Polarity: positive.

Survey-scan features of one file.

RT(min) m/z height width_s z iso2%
14.49 512.195 3.9e1 8 2 -
14.49 243.879 3.5e1 5 - -
14.49 467.394 1.8e1 3 - -
14.49 686.075 1.4e1 3 - -
14.50 290.597 6.7e1 10 - -
14.50 291.594 4.2e1 7 - -
14.50 484.252 3.2e1 4 - -
14.50 540.655 2.7e1 5 - -
14.51 537.161 5.3e1 5 - -
14.51 536.155 3.5e1 4 - -
14.52 753.404 2.0e1 7 - -
14.52 539.667 1.9e1 7 - -
14.52 245.875 1.9e1 5 - -
14.52 634.589 1.7e1 4 - -
14.52 632.572 1.5e1 6 - -
14.53 186.980 3.8e1 9 - -
14.53 158.975 1.5e1 6 - -
14.53 337.254 1.2e1 8 - -
14.54 763.407 5.8e1 5 - -
14.54 568.108 1.3e1 5 - -
14.54 144.985 1.3e1 5 - -
14.55 512.202 3.2e1 9 - -
14.55 417.209 1.4e1 3 - -
14.56 141.983 4.6e1 4 - -
14.56 947.441 3.5e1 7 - -
14.57 578.154 3.7e1 4 - -
14.57 291.102 2.4e1 5 - -
14.59 511.195 3.6e1 7 - -
14.59 502.694 1.8e1 4 - -
14.59 546.460 1.6e1 4 - -
14.60 291.596 2.6e1 3 - -
14.60 552.512 2.0e1 7 - -
14.60 494.443 1.8e1 2 - -
14.60 576.518 1.7e1 5 - -
14.60 610.586 1.4e1 4 - -
14.60 143.964 5.7e1 6 - -
14.60 482.436 1.6e1 3 - -
14.61 182.964 3.3e1 6 - -
14.62 542.162 3.9e1 12 - -
14.62 564.519 1.6e1 4 - -
14.62 649.625 1.2e1 3 - -
14.63 433.214 2.3e1 6 - -
14.64 165.990 1.9e1 9 - -
14.64 548.479 1.7e1 10 - -
14.65 502.195 2.0e1 3 - -
14.65 145.958 1.9e1 5 - -
14.65 182.960 3.7e1 13 - -
14.65 753.399 1.2e1 6 - -
14.66 143.962 6.3e1 8 - -
14.66 467.246 5.8e1 6 - -
14.66 496.456 1.5e1 6 - -
14.66 968.494 1.4e1 5 - -
14.67 271.091 5.2e1 3 - -
14.67 449.236 4.8e1 7 - -
14.67 732.393 1.9e1 6 - -
14.67 553.524 1.7e1 3 - -
14.67 687.070 1.7e1 6 - -
14.67 679.387 1.4e1 7 - -
14.68 518.447 1.7e1 7 - -
14.68 534.478 1.7e1 6 - -
14.69 520.464 2.2e1 6 - -
14.69 110.018 1.9e1 5 - -
14.69 580.178 1.7e1 6 - -
14.69 579.511 1.3e1 5 - -
14.70 182.964 3.8e1 4 - -
14.70 967.465 1.9e1 5 - -
14.70 726.418 1.6e1 8 - -
14.70 579.528 1.3e1 5 - -
14.71 508.457 2.4e1 7 - -
14.71 550.501 2.0e1 13 - -
14.71 965.444 1.7e1 5 - -
14.71 286.901 1.4e1 3 - -
14.71 527.186 1.4e1 4 - -
14.71 767.384 1.2e1 6 - -
14.71 628.526 1.2e1 2 - -
14.71 112.522 3.0e1 14 - -
14.71 554.519 2.0e1 12 - -
14.72 270.587 2.4e1 6 - -
14.72 632.576 1.9e1 7 - -
14.73 604.539 2.3e1 5 - -
14.73 596.577 2.1e1 5 - -
14.73 989.446 1.6e1 9 - -
14.73 271.584 1.2e1 3 - -
14.73 553.514 1.2e1 5 - -
14.73 582.199 1.2e1 8 - -
14.74 542.170 2.6e1 5 - -
14.74 537.162 2.4e1 5 - -
14.74 165.992 1.5e1 6 - -
14.76 485.259 4.6e1 8 - -
14.76 564.516 2.5e1 4 - -
14.76 478.410 1.1e1 5 - -
14.76 494.440 3.3e1 9 - -
14.76 543.161 3.0e1 9 - -
14.76 634.584 2.1e1 6 - -
14.77 302.966 4.6e1 7 - -
14.77 590.520 2.3e1 6 - -
14.77 567.525 1.3e1 5 - -
14.78 510.467 2.3e1 8 - -
14.78 535.480 1.4e1 5 - -
14.78 927.157 1.1e1 4 - -
14.79 314.269 4.9e1 14 - -
14.79 532.464 2.1e1 4 - -
14.79 732.389 1.2e1 3 - -
14.79 605.542 1.1e1 5 - -
14.80 508.448 2.8e1 5 - -
14.80 660.589 1.7e1 10 - -
14.80 662.606 1.4e1 4 - -
14.82 302.971 4.4e1 7 - -
14.82 223.983 2.9e1 7 - -
14.82 241.880 2.4e1 8 - -
14.82 100.017 2.2e1 15 - -
14.82 650.617 2.0e1 5 - -
14.82 596.557 1.6e1 3 - -
14.82 630.559 1.6e1 8 - -
14.82 609.138 1.6e1 7 - -
14.82 156.990 1.6e1 5 - -
14.82 312.244 1.5e1 3 - -
14.82 572.464 1.2e1 6 - -
14.83 467.252 5.2e1 9 - -
14.83 311.252 3.6e1 4 - -
14.83 492.435 2.2e1 13 - -
14.83 608.559 2.1e1 4 - -
14.84 113.017 3.3e1 4 - -
14.84 568.536 2.9e1 5 - -
14.84 496.459 2.6e1 7 - -
14.84 576.507 2.4e1 9 - -
14.84 506.440 2.1e1 4 - -
14.84 546.479 1.5e1 4 - -
14.84 137.965 1.2e1 5 - -
14.85 543.168 3.3e1 3 - -
14.85 478.412 1.8e1 3 - -
14.85 618.555 1.6e1 7 - -
14.85 682.135 1.3e1 7 - -
14.86 291.608 1.6e1 5 - -
14.86 523.476 1.3e1 5 - -
14.86 969.490 1.3e1 3 - -
14.87 449.237 4.2e1 4 - -
14.87 550.493 2.9e1 4 - -
14.87 622.582 2.3e1 7 - -
14.87 470.454 1.4e1 3 - -
14.87 583.561 1.2e1 4 - -
14.87 311.247 2.9e1 6 - -
14.87 534.466 2.8e1 4 - -
14.87 283.270 2.0e1 3 - -
14.87 632.567 1.7e1 4 - -
14.87 668.538 1.1e1 7 - -
14.88 592.546 3.0e1 4 - -
14.88 634.591 2.9e1 2 - -
14.88 578.536 2.7e1 5 - -
14.88 580.166 2.3e1 10 - -
14.88 606.551 2.1e1 3 - -
14.88 544.442 1.4e1 10 - -
14.89 485.258 4.8e1 11 - -
14.89 608.567 3.1e1 5 - -
14.89 619.553 1.5e1 5 - -
14.89 588.516 1.3e1 4 - -
14.90 101.078 4.3e1 5 - -
14.90 223.988 3.2e1 3 - -
14.90 578.514 3.1e1 5 - -
14.90 602.530 1.6e1 8 - -
14.90 468.234 1.6e1 4 - -
14.90 674.617 1.4e1 8 - -
14.90 114.020 1.4e1 6 - -
14.91 524.482 3.1e1 7 - -
14.91 482.443 2.6e1 10 - -
14.91 552.514 2.3e1 3 - -
14.92 453.762 2.0e1 5 - -
14.92 596.557 1.7e1 4 - -
14.92 286.896 1.7e1 4 - -
14.92 626.573 1.1e1 5 - -
14.92 532.446 2.1e1 7 - -
14.93 620.577 2.8e1 5 - -
14.93 538.500 2.4e1 11 - -
14.93 551.503 1.9e1 5 - -
14.93 256.908 1.7e1 5 - -
14.93 581.549 1.4e1 3 - -
14.93 651.603 1.3e1 5 - -
14.94 560.474 1.9e1 5 - -
14.94 244.879 1.7e1 7 - -
14.94 586.478 1.4e1 5 - -
14.95 542.169 3.3e1 6 - -
14.95 582.556 2.4e1 9 - -
14.95 565.512 1.5e1 3 - -
14.95 470.455 1.4e1 4 - -
14.96 578.527 3.8e1 10 - -
14.96 506.445 2.9e1 6 1 -
14.96 687.089 1.8e1 9 - -
14.96 573.473 1.1e1 8 - -
14.97 540.507 2.1e1 4 - -
14.97 641.100 2.0e1 4 - -
14.98 145.957 4.2e1 4 - -
14.98 114.023 2.0e1 6 - -
14.98 609.580 1.6e1 3 - -
14.98 125.976 1.3e1 7 - -
14.98 110.024 3.8e1 10 - -
14.98 608.564 3.0e1 4 - -
14.98 576.515 2.3e1 7 - -
14.98 580.159 2.0e1 4 - -
14.98 529.204 1.5e1 4 - -
14.98 623.578 1.5e1 7 - -
14.98 540.150 1.4e1 4 - -
14.98 591.531 1.3e1 4 - -
14.99 537.480 1.6e1 4 - -
14.99 637.582 1.3e1 4 - -
15.00 449.236 3.4e1 4 - -
15.00 630.556 2.2e1 3 - -
15.00 549.467 1.9e1 3 - -
15.00 572.488 1.7e1 5 - -
15.01 634.578 3.2e1 5 - -
15.01 552.521 3.0e1 3 - -
15.01 604.541 2.8e1 3 - -
15.01 636.587 2.3e1 3 - -
15.01 641.086 1.9e1 5 - -
15.02 223.986 4.8e1 6 - -
15.02 524.475 3.6e1 5 - -
15.02 447.222 3.5e1 5 - -
15.02 449.243 2.7e1 4 - -
15.02 506.223 1.6e1 4 - -
15.03 223.983 4.8e1 7 - -
15.03 302.972 2.8e1 3 - -
15.03 146.982 1.6e1 4 - -
15.03 509.258 1.5e1 3 - -
15.03 619.556 1.5e1 6 - -
15.03 497.438 1.4e1 6 - -
15.03 508.449 4.3e1 17 - -
15.03 494.790 2.3e1 5 - -
15.03 480.420 2.1e1 8 - -
15.03 674.615 1.7e1 3 - -
15.04 594.560 2.7e1 7 - -
15.04 506.449 2.4e1 2 - -
15.04 602.520 1.8e1 7 - -
15.04 103.961 1.6e1 6 - -
15.04 629.523 1.2e1 4 - -
15.05 536.485 4.1e1 4 - -
15.05 465.237 3.5e1 5 - -
15.05 632.563 3.1e1 8 - -
15.05 241.882 3.1e1 11 - -
15.05 528.508 1.8e1 5 - -
15.05 599.404 1.7e1 6 - -
15.05 688.612 1.7e1 9 - -
15.05 676.618 1.6e1 7 - -
15.05 137.969 1.5e1 10 - -
15.05 466.406 1.5e1 5 - -
15.05 102.512 1.5e1 9 - -
15.05 113.519 1.4e1 7 - -
15.05 183.963 1.2e1 6 - -
15.06 186.979 6.2e1 17 - -
15.06 663.603 1.6e1 5 - -
15.07 100.017 6.2e1 37 - -
15.07 650.623 2.6e1 5 - -
15.07 494.429 2.6e1 4 - -
15.07 498.474 1.7e1 4 - -
15.07 295.886 1.5e1 3 - -
15.08 560.474 2.8e1 3 - -
15.08 484.454 2.1e1 3 - -
15.09 284.902 4.2e1 6 - -
15.09 245.873 4.1e1 7 - -
15.09 579.533 2.2e1 9 - -
15.09 552.512 4.1e1 3 - -
15.09 101.015 3.9e1 27 - -
15.09 508.244 3.2e1 8 - -
15.09 480.430 2.8e1 15 - -
15.09 512.474 2.3e1 4 - -
15.09 654.582 1.6e1 4 - -
15.09 101.974 1.3e1 4 - -
15.09 675.597 1.3e1 10 - -
15.10 144.986 5.1e1 12 - -
15.10 520.457 3.7e1 11 - -
15.10 664.629 2.0e1 7 - -
15.10 651.611 1.6e1 3 - -
15.10 593.538 1.4e1 5 - -
15.10 495.444 1.3e1 5 - -
15.11 566.524 4.4e1 12 - -
15.11 538.501 3.8e1 6 - -
15.11 113.967 3.4e1 7 - -
15.11 638.614 2.0e1 4 - -
15.11 619.566 2.0e1 7 - -
15.11 549.495 2.0e1 3 - -
15.11 137.967 1.9e1 3 - -
15.11 673.605 1.4e1 4 - -
15.12 622.589 4.5e1 4 - -
15.12 554.391 3.7e1 8 - -
15.12 470.439 1.6e1 5 - -
15.12 111.782 1.2e1 3 - -
15.12 187.983 1.2e1 4 - -
15.13 115.970 6.4e1 35 - -
15.13 608.567 4.1e1 4 - -
15.13 100.967 2.6e1 3 - -
15.14 594.550 3.2e1 2 - -
15.14 568.541 3.1e1 5 - -
15.14 117.964 2.9e1 14 - -
15.14 589.515 1.7e1 5 - -
15.14 600.502 1.6e1 4 - -
15.14 647.597 1.4e1 5 - -
15.14 456.423 1.4e1 4 - -
15.14 536.488 5.0e1 5 - -
15.14 648.596 3.2e1 7 - -
15.14 644.571 2.4e1 8 - -
15.14 563.512 2.0e1 4 - -
15.14 125.979 1.2e1 3 - -
15.15 245.878 3.9e1 4 - -
15.15 156.990 2.1e1 9 - -
15.15 633.565 1.8e1 4 - -
15.15 103.963 1.5e1 12 - -
15.16 145.961 5.6e1 11 - -
15.16 560.486 3.1e1 7 - -
15.16 313.897 2.7e1 7 - -
15.16 586.491 2.4e1 6 - -
15.16 124.974 1.7e1 4 - -
15.17 515.316 5.7e1 4 - -
15.17 142.992 4.4e1 18 - -
15.17 482.436 3.0e1 6 - -
15.17 646.571 2.6e1 5 - -
15.17 527.512 2.5e1 3 - -
15.17 513.478 1.4e1 5 - -
15.17 680.669 1.4e1 6 - -
15.18 182.964 7.4e1 21 - -
15.18 100.964 2.7e1 10 - -
15.18 602.508 2.5e1 5 - -
15.18 628.528 2.3e1 6 - -
15.19 243.882 6.9e1 4 - -
15.19 524.485 5.1e1 11 - -
15.19 515.324 4.6e1 11 - -
15.19 520.449 2.8e1 4 - -
15.19 647.393 1.8e1 3 - -
15.20 590.520 3.8e1 11 - -
15.20 137.971 1.7e1 6 - -
15.20 583.574 1.4e1 5 - -
15.20 684.612 1.4e1 5 - -
15.20 165.991 4.9e1 6 - -
15.20 592.540 4.8e1 4 - -
15.20 526.501 3.5e1 6 - -
15.20 582.562 3.0e1 4 - -
15.20 579.521 2.7e1 4 - -
15.20 569.540 1.7e1 5 - -
15.20 110.525 1.2e1 6 - -
15.21 496.454 4.3e1 13 - -
15.21 508.458 4.3e1 7 - -
15.21 637.604 3.2e1 7 - -
15.21 616.543 2.9e1 16 - -
15.21 574.500 2.8e1 6 - -
15.21 114.017 2.3e1 5 - -
15.21 525.479 2.2e1 4 - -
15.22 538.492 5.2e1 8 1 -
15.22 117.966 2.8e1 3 - -
15.22 136.024 1.3e1 3 - -
15.23 576.512 4.5e1 10 - -
15.23 588.516 3.7e1 9 - -
15.23 602.524 3.4e1 3 - -
15.23 676.602 2.2e1 6 - -
15.23 113.523 1.7e1 17 - -
15.23 154.967 1.2e1 7 - -
15.24 110.023 5.2e1 40 - -
15.24 594.563 3.4e1 5 - -
15.24 607.554 2.8e1 7 - -
15.24 615.490 2.2e1 5 - -
15.24 518.439 2.1e1 7 - -
15.24 556.552 1.5e1 3 - -
15.25 550.502 5.8e1 13 - -
15.25 101.513 4.7e1 19 - -
15.25 138.985 3.7e1 7 - -
15.25 635.588 2.8e1 6 - -
15.25 549.486 2.7e1 8 - -
15.25 147.954 1.8e1 3 - -
15.25 465.248 1.5e1 3 - -
15.25 533.454 1.4e1 7 - -
15.25 109.526 1.2e1 8 - -
15.25 578.519 4.6e1 7 - -
15.25 636.596 3.3e1 11 - -
15.25 512.485 3.2e1 6 - -
15.25 586.496 2.7e1 6 - -
15.25 544.471 2.3e1 3 - -
15.25 521.455 1.9e1 7 - -
15.26 144.986 5.8e1 11 - -
15.26 514.502 1.3e1 5 - -
15.27 471.301 7.1e1 8 - -
15.27 427.275 5.5e1 4 - -
15.27 644.563 2.7e1 3 - -
15.27 650.613 2.6e1 4 - -
15.27 619.555 2.0e1 3 - -
15.27 185.989 1.9e1 4 - -
15.28 510.465 4.8e1 13 - -
15.28 594.556 4.4e1 4 - -
15.28 114.020 2.6e1 16 - -
15.28 146.987 2.3e1 5 - -
15.28 472.297 2.2e1 9 - -
15.28 124.968 1.6e1 23 - -
15.28 680.655 1.3e1 5 - -
15.29 606.552 5.1e1 21 - -
15.29 578.529 5.0e1 6 - -
15.29 165.987 4.8e1 5 - -
15.29 549.476 2.2e1 4 - -
15.29 559.361 1.9e1 5 - -
15.29 101.972 1.6e1 7 - -
15.29 494.794 1.5e1 6 - -
15.30 522.469 5.3e1 22 - -
15.30 566.530 5.1e1 5 - -
15.30 646.592 3.4e1 4 - -
15.30 636.601 3.4e1 3 - -
15.30 565.519 3.3e1 4 - -
